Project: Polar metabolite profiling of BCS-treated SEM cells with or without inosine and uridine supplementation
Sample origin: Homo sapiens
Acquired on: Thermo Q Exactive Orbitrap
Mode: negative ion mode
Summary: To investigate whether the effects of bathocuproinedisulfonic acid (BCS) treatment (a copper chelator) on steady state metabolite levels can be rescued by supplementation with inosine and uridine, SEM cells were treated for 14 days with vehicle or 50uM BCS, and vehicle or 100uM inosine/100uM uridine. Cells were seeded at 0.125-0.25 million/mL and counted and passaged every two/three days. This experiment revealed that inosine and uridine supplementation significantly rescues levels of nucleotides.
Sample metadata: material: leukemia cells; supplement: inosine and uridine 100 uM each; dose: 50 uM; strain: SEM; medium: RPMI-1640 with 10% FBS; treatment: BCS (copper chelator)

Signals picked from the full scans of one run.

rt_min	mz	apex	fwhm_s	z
2.67	446.971	5.3e5	16	1
2.67	866.560	1.5e5	9	-
2.67	415.007	1.3e5	6	-
2.67	214.986	1.3e5	10	-
2.67	149.002	8.7e4	12	-
2.68	222.982	1.5e6	27	1
2.68	181.993	3.3e5	18	-
2.68	161.991	2.9e5	30	-
2.68	172.000	2.3e5	13	-
2.68	794.558	1.8e5	17	-
2.68	153.032	1.6e5	23	-
2.68	503.980	1.1e5	10	-
2.68	241.085	1.1e5	8	-
2.70	397.948	4.7e5	18	-
2.70	151.964	3.7e5	7	-
2.70	378.810	1.6e5	14	-
2.70	379.199	1.1e5	9	-
2.70	148.998	1.1e5	10	-
2.70	856.614	1.0e5	10	-
2.70	243.124	9.3e4	6	-
2.70	114.021	8.5e4	5	-
2.70	371.059	7.5e4	9	-
2.72	91.022	4.2e5	15	-
2.72	339.029	1.8e5	14	-
2.72	178.052	1.5e5	17	-
2.72	113.026	1.4e5	10	-
2.72	127.078	1.1e5	16	-
2.72	213.187	9.3e4	7	-
2.74	366.970	1.3e6	18	-
2.74	734.008	3.2e5	15	-
2.74	322.980	2.3e5	20	-
2.74	198.005	1.4e5	6	-
2.74	181.026	8.5e4	8	-
2.76	123.010	6.7e5	6	-
2.76	874.622	1.4e5	6	-
2.76	98.967	1.2e5	14	-
2.78	353.049	8.5e5	14	1
2.78	147.021	4.8e5	32	-
2.78	150.003	4.4e5	23	-
2.78	96.970	3.1e5	38	-
2.78	872.605	1.7e5	20	-
2.78	93.035	1.6e5	18	-
2.78	126.997	1.5e5	7	-
2.78	163.078	1.3e5	15	-
2.78	210.024	1.1e5	13	-
2.78	219.176	1.0e5	7	-
2.80	368.965	1.6e5	9	-
2.80	201.974	1.4e5	10	-
2.82	83.014	1.2e6	9	-
2.82	106.996	2.5e5	9	-
2.82	204.052	2.2e5	12	-
2.82	294.179	1.7e5	20	-
2.84	151.965	6.2e5	16	-
2.84	144.031	5.3e5	16	-
2.84	171.068	3.4e5	7	-
2.84	146.026	1.5e5	14	-
2.84	138.003	1.1e5	12	-
2.84	142.052	9.6e4	6	-
2.86	129.021	4.7e5	51	-
2.88	152.973	1.1e6	18	-
2.88	115.005	2.4e5	18	-
2.88	172.099	2.3e5	8	-
2.88	86.025	1.6e5	16	-
2.88	876.868	1.5e5	8	-
2.90	94.996	5.2e5	8	-
2.90	111.010	5.0e5	18	-
2.90	426.985	3.6e5	15	-
2.90	150.991	3.1e5	25	-
2.92	426.907	1.4e6	18	-
2.92	426.913	8.9e5	10	-
2.92	426.898	4.5e5	9	-
2.92	256.047	3.1e5	6	-
2.92	137.037	2.6e5	15	-
2.92	172.955	2.5e5	7	-
2.92	127.969	1.7e5	5	-
2.93	854.887	1.4e6	12	1
2.93	430.927	1.3e6	15	-
2.93	170.011	6.9e5	9	-
2.93	153.989	6.9e5	10	-
2.93	184.970	4.1e5	12	-
2.93	144.960	3.4e5	7	-
2.93	84.009	3.3e5	14	-
2.93	88.004	1.8e5	15	-
2.93	199.961	1.7e5	12	-
2.95	261.958	1.1e6	16	-
2.95	153.008	9.6e5	23	-
2.95	367.971	5.9e5	10	-
2.95	106.996	5.9e5	9	-
2.95	106.737	4.2e5	13	-
2.95	127.005	3.3e5	9	-
2.95	108.977	3.1e5	9	-
2.97	156.967	1.1e6	14	-
2.97	98.743	9.0e5	6	-
2.97	274.985	8.3e5	14	-
2.97	226.009	5.4e5	5	-
2.99	212.966	7.5e5	7	-
2.99	290.957	4.2e5	9	-
3.01	170.959	1.7e6	36	-
3.01	381.970	1.3e6	17	-
3.01	155.964	7.2e5	13	-
